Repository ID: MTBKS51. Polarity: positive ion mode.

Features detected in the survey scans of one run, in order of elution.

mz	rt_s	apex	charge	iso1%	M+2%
130.087	58	8.2e1	-	-	-
265.014	58	6.7e1	-	-	-
786.090	59	4.2e1	-	-	-
230.994	59	6.5e1	-	-	-
460.197	59	5.5e1	-	-	-
230.991	62	5.4e1	-	-	-
333.000	69	6.6e1	-	-	-
435.953	69	6.5e1	-	-	-
277.027	70	6.1e1	-	-	-
705.085	70	4.6e1	-	-	-
620.006	71	4.7e1	-	-	-
310.090	72	1.1e2	-	-	-
332.995	72	7.0e1	-	-	-
435.960	72	5.7e1	-	-	-
141.020	73	5.2e1	-	-	-
177.039	74	4.6e1	-	-	-
124.040	74	1.0e2	-	-	-
256.082	74	9.8e1	-	-	-
356.156	78	6.5e1	-	-	-
162.076	78	3.1e1	-	-	-
115.039	79	5.8e1	-	-	-
280.084	79	4.4e1	-	-	-
205.039	79	4.3e1	-	-	-
277.029	79	1.2e2	-	-	-
348.059	79	8.4e1	-	-	-
705.094	80	5.3e1	-	-	-
124.040	80	5.1e1	-	-	-
413.963	81	3.6e1	-	-	-
189.039	81	3.6e1	-	-	-
263.015	82	4.1e1	-	-	-
307.077	82	3.5e1	-	-	-
141.960	84	1.2e2	-	-	-
251.073	86	3.8e1	-	-	-
133.033	86	8.1e1	-	-	-
362.013	86	3.3e1	-	-	-
346.052	87	3.8e1	-	-	-
291.067	87	3.2e1	-	-	-
162.022	88	9.6e1	-	-	-
615.177	88	6.7e1	-	-	-
340.082	88	1.1e2	-	-	-
1004.228	88	1.1e2	1	38	-
308.520	88	6.5e1	-	-	-
735.092	88	5.6e1	-	-	-
697.130	89	3.9e1	-	-	-
290.079	89	3.2e1	-	-	-
363.011	89	5.6e1	-	-	-
251.070	89	4.8e1	-	-	-
751.059	89	3.4e1	-	-	-
705.086	90	6.8e1	-	-	-
524.058	91	4.4e1	-	-	-
158.001	91	4.0e1	-	-	-
158.963	91	5.9e1	-	-	-
524.054	91	5.2e1	-	-	-
1023.169	91	4.5e1	-	-	-
123.055	92	3.8e1	-	-	-
1023.153	92	3.8e1	-	-	-
542.067	92	3.7e1	-	-	-
196.051	94	5.6e1	-	-	-
358.099	94	4.5e1	-	-	-
362.999	94	4.1e1	-	-	-
415.963	95	3.6e1	-	-	-
304.045	96	6.8e1	-	-	-
693.047	96	5.6e1	-	-	-
663.084	96	3.9e1	-	-	-
576.009	96	3.9e1	-	-	-
454.992	96	3.4e1	-	-	-
360.042	97	6.6e1	-	-	-
677.075	97	4.7e1	1	37	-
669.135	97	4.5e1	-	-	-
639.119	97	7.6e1	-	-	-
413.961	97	7.5e1	-	-	-
287.970	97	4.9e1	-	-	-
397.994	97	4.7e1	-	-	-
972.201	97	4.3e1	-	-	-
336.001	98	3.8e1	-	-	-
693.057	98	8.2e1	-	-	-
723.052	98	5.5e1	-	-	-
722.044	98	3.8e1	-	-	-
820.042	99	3.5e1	-	-	-
677.058	99	3.2e1	-	-	-
148.043	99	1.2e2	-	-	-
348.052	99	7.5e1	-	-	-
363.007	99	5.0e1	-	-	-
292.084	100	8.8e1	-	-	-
386.937	100	4.2e1	-	-	-
117.019	100	3.6e1	-	-	-
443.975	101	6.4e1	-	-	-
387.944	101	4.8e1	1	30	21
277.039	101	3.5e1	-	-	-
298.013	103	7.4e1	-	-	-
285.938	103	5.3e1	-	-	-
205.950	103	3.7e1	-	-	-
256.126	103	3.1e1	-	-	-
228.968	103	1.1e2	-	-	-
256.966	103	6.4e1	-	-	-
228.008	104	5.0e1	-	-	-
502.115	105	5.6e1	-	-	-
143.961	106	3.2e1	-	-	-
270.097	108	1.2e2	-	-	-
124.039	108	5.5e1	-	-	-
173.141	110	6.8e1	1	15	-
186.962	110	3.9e1	-	-	-
309.028	111	7.6e1	-	-	-
145.052	111	3.7e1	-	-	-
349.086	112	3.7e1	-	-	-
482.100	113	5.2e1	-	-	-
130.051	113	1.2e2	-	-	-
538.127	113	1.0e2	-	-	-
298.566	113	7.4e1	2	40	-
275.561	113	6.1e1	-	-	-
409.086	113	4.5e1	-	-	-
241.156	113	4.0e1	-	-	-
147.045	113	3.7e1	-	-	-
269.563	113	3.5e1	-	-	-
136.076	114	1.1e2	-	-	-
147.049	114	3.5e1	-	-	-
320.086	114	3.4e1	-	-	-
166.071	115	6.8e1	-	-	-
328.129	115	4.2e1	-	-	-
615.168	115	3.3e1	-	-	-
247.126	116	7.2e1	-	-	-
128.951	116	5.5e1	-	-	-
128.952	117	6.7e1	-	-	-
241.153	118	4.2e1	-	-	-
210.062	119	1.0e2	1	17	-
372.115	119	9.0e1	-	-	-
425.028	119	4.9e1	-	-	-
160.081	119	4.8e1	-	-	-
505.997	119	3.4e1	-	-	-
138.091	120	3.6e1	-	-	-
130.009	121	3.9e1	-	-	-
152.058	122	3.4e1	-	-	-
140.034	125	5.1e1	-	-	-
102.128	125	3.3e1	-	-	-
261.146	128	6.1e1	-	-	-
130.968	128	9.0e1	-	-	-
158.003	129	8.6e1	-	-	-
195.068	129	4.9e1	-	-	-
186.958	130	5.6e1	-	-	-
124.040	131	7.3e1	-	-	-
426.973	132	5.6e1	-	-	-
316.081	133	5.3e1	-	-	-
692.116	133	4.4e1	-	-	-
1146.120	133	4.2e1	-	-	-
1174.077	133	3.2e1	-	-	-
931.065	134	1.0e2	1	44	39
1467.180	134	9.9e1	1	82	58
1144.115	134	9.3e1	-	-	-
609.096	134	8.3e1	-	-	-
587.200	134	7.2e1	-	-	-
1788.322	134	6.6e1	-	-	-
771.135	134	5.0e1	-	-	-
785.060	134	4.7e1	-	-	-
1546.134	134	4.7e1	1	113	109
1706.346	134	3.4e1	-	-	-
750.116	134	3.4e1	-	-	-
1493.227	134	1.1e2	-	-	-
705.115	134	1.1e2	1	31	-
132.379	134	9.3e1	-	-	-
1144.128	134	8.9e1	-	-	-
1494.211	134	7.3e1	1	106	-
145.049	134	7.1e1	-	-	-
1224.150	134	6.8e1	1	56	-
1466.167	134	6.0e1	-	-	-
1064.165	134	5.9e1	1	50	-
1867.274	134	5.6e1	1	86	-
1517.187	134	4.5e1	1	80	-
1304.116	134	3.7e1	-	-	-
1839.240	134	3.4e1	1	133	-
720.066	135	9.9e1	-	-	-
590.022	135	9.5e1	-	-	-
1097.130	135	6.2e1	1	98	-
764.138	135	4.7e1	-	-	-
276.090	135	4.4e1	-	-	-
851.106	135	6.0e1	-	-	-
479.053	135	3.3e1	-	-	-
1175.095	135	3.2e1	-	-	-
350.018	137	4.4e1	-	-	-
318.061	137	1.1e2	-	-	-
429.977	137	5.9e1	-	-	-
323.064	138	4.7e1	2	24	-
520.008	141	3.2e1	-	-	-
224.076	142	9.9e1	-	-	-
386.131	142	9.1e1	-	-	-
174.094	142	7.1e1	-	-	-
439.046	142	4.1e1	-	-	-
146.063	143	7.7e1	-	-	-
297.103	144	4.2e1	-	-	-
180.068	145	7.8e1	-	-	-
141.960	145	1.1e2	-	-	-
508.149	145	7.4e1	-	-	-
192.066	146	9.2e1	-	-	-
357.997	147	6.4e1	-	-	-
125.024	147	5.7e1	-	-	-
359.006	147	4.3e1	-	-	-
138.055	148	7.6e1	-	-	-
130.009	149	3.9e1	-	-	-
186.957	149	6.4e1	-	-	-
102.015	151	3.5e1	-	-	-
599.160	151	5.2e1	-	-	-
